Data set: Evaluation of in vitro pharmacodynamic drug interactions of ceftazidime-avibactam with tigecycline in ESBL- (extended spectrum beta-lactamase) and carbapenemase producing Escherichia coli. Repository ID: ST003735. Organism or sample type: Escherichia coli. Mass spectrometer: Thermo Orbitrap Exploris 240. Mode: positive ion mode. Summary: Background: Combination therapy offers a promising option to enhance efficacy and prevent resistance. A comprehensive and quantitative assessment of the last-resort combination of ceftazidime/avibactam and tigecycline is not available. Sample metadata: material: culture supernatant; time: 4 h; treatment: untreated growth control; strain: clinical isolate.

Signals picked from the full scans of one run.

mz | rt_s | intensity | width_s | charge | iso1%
293.1128 | 126 | 3.2e6 | 7 | 1 | 16
345.2511 | 126 | 3.1e6 | 8 | - | -
382.2098 | 126 | 2.9e6 | 9 | 1 | 20
86.0948 | 126 | 2.8e6 | 12 | - | -
314.1709 | 126 | 1.1e6 | 12 | - | -
719.4688 | 126 | 1.1e6 | 7 | 1 | 41
337.1948 | 126 | 7.4e5 | 26 | - | -
86.0641 | 126 | 6.9e5 | 8 | - | -
326.2433 | 127 | 9.1e5 | 11 | - | -
606.3864 | 127 | 7.2e5 | 13 | - | -
675.4642 | 127 | 6.7e5 | 14 | - | -
443.2495 | 128 | 7.2e5 | 17 | - | -
185.1646 | 128 | 4.6e6 | 10 | 1 | 11
170.0810 | 128 | 2.0e6 | 8 | 1 | 12
212.1028 | 128 | 1.2e6 | 7 | - | -
130.0861 | 128 | 9.4e5 | 69 | - | -
87.0996 | 128 | 7.5e5 | 21 | - | -
365.2066 | 128 | 5.2e5 | 16 | - | -
707.4667 | 129 | 1.5e6 | 8 | - | -
123.0915 | 129 | 1.2e6 | 10 | - | -
251.1413 | 129 | 1.1e6 | 22 | - | -
245.1791 | 129 | 1.0e6 | 8 | - | -
374.2283 | 129 | 9.9e5 | 59 | - | -
247.1109 | 129 | 9.4e5 | 10 | - | -
302.2071 | 129 | 8.3e5 | 37 | - | -
352.1322 | 129 | 8.0e5 | 7 | - | -
269.1856 | 129 | 7.3e5 | 8 | - | -
346.1429 | 129 | 7.2e5 | 18 | - | -
363.1543 | 129 | 7.0e5 | 10 | - | -
342.3242 | 129 | 5.8e5 | 9 | - | -
636.3590 | 129 | 5.2e5 | 7 | - | -
70.0638 | 130 | 3.0e6 | 14 | - | -
342.2240 | 130 | 2.3e6 | 7 | - | -
364.2202 | 130 | 1.7e6 | 12 | 1 | 19
231.1621 | 130 | 1.3e6 | 12 | - | -
380.1943 | 130 | 1.1e6 | 13 | 1 | 24
342.2197 | 130 | 9.9e5 | 7 | - | -
228.4184 | 130 | 7.5e5 | 15 | - | -
343.2356 | 131 | 2.9e6 | 10 | - | -
228.4163 | 131 | 9.2e5 | 22 | - | -
309.1806 | 131 | 5.7e5 | 13 | - | -
70.0650 | 132 | 4.1e6 | 88 | - | -
392.1812 | 132 | 3.5e6 | 12 | 1 | 24
211.1439 | 132 | 2.6e6 | 18 | 1 | 14
102.1024 | 132 | 1.3e6 | 5 | - | -
281.1765 | 132 | 9.2e5 | 5 | - | -
85.5602 | 132 | 6.0e5 | 7 | - | -
130.0497 | 133 | 1.7e6 | 104 | - | -
189.1232 | 133 | 8.8e5 | 54 | - | -
279.1598 | 133 | 6.8e5 | 10 | - | -
347.1595 | 133 | 5.9e5 | 9 | - | -
321.1440 | 133 | 5.2e5 | 12 | - | -
669.4534 | 134 | 3.3e6 | 12 | - | -
657.4535 | 134 | 3.0e6 | 12 | 1 | 41
408.2489 | 134 | 2.5e6 | 10 | 1 | 24
342.2518 | 134 | 2.4e6 | 10 | - | -
592.3810 | 134 | 1.4e6 | 9 | - | -
183.1490 | 134 | 1.4e6 | 17 | 1 | 14
277.1217 | 134 | 1.3e6 | 12 | - | -
570.3854 | 134 | 1.3e6 | 9 | 1 | 38
470.2968 | 134 | 1.2e6 | 44 | 1 | 26
705.4509 | 134 | 9.1e5 | 7 | 1 | 31
369.2130 | 134 | 8.3e5 | 16 | - | -
342.2558 | 134 | 7.3e5 | 8 | - | -
780.5211 | 134 | 6.6e5 | 12 | - | -
303.1698 | 134 | 6.2e5 | 7 | - | -
386.2393 | 134 | 5.0e5 | 7 | - | -
289.1543 | 135 | 4.9e6 | 7 | 1 | 19
306.1444 | 135 | 1.5e6 | 13 | - | -
215.1025 | 135 | 1.1e6 | 12 | - | -
219.0796 | 135 | 8.3e5 | 8 | - | -
280.1672 | 135 | 7.8e5 | 5 | - | -
203.1388 | 135 | 6.6e5 | 44 | - | -
673.4477 | 135 | 5.4e5 | 10 | - | -
188.1279 | 135 | 5.3e5 | 9 | - | -
120.0807 | 136 | 3.8e6 | 10 | 1 | 9
515.3263 | 136 | 7.2e5 | 19 | - | -
410.1707 | 137 | 1.2e6 | 7 | 1 | 21
670.4569 | 137 | 1.2e6 | 12 | - | -
279.1336 | 137 | 1.2e6 | 18 | - | -
229.1618 | 137 | 7.4e5 | 15 | - | -
362.2105 | 137 | 6.3e5 | 11 | - | -
90.0548 | 138 | 2.1e6 | 209 | - | -
300.1550 | 138 | 2.0e6 | 12 | - | -
482.2969 | 138 | 1.8e6 | 11 | 1 | 23
271.1650 | 138 | 1.5e6 | 10 | - | -
135.0915 | 138 | 1.4e6 | 7 | - | -
136.0616 | 138 | 1.2e6 | 6 | - | -
289.1391 | 138 | 1.2e6 | 7 | - | -
231.1777 | 138 | 1.1e6 | 24 | - | -
231.1760 | 139 | 1.2e6 | 19 | - | -
768.5215 | 139 | 9.5e5 | 10 | 1 | 42
229.1607 | 139 | 6.5e5 | 7 | - | -
229.1468 | 140 | 8.2e5 | 31 | - | -
259.1287 | 140 | 6.9e5 | 8 | - | -
331.1497 | 140 | 5.8e5 | 8 | - | -
120.0806 | 141 | 1.8e6 | 15 | - | -
377.1452 | 141 | 1.0e6 | 8 | - | -
539.2856 | 141 | 5.5e5 | 9 | - | -
449.2728 | 142 | 1.1e6 | 10 | 1 | 19
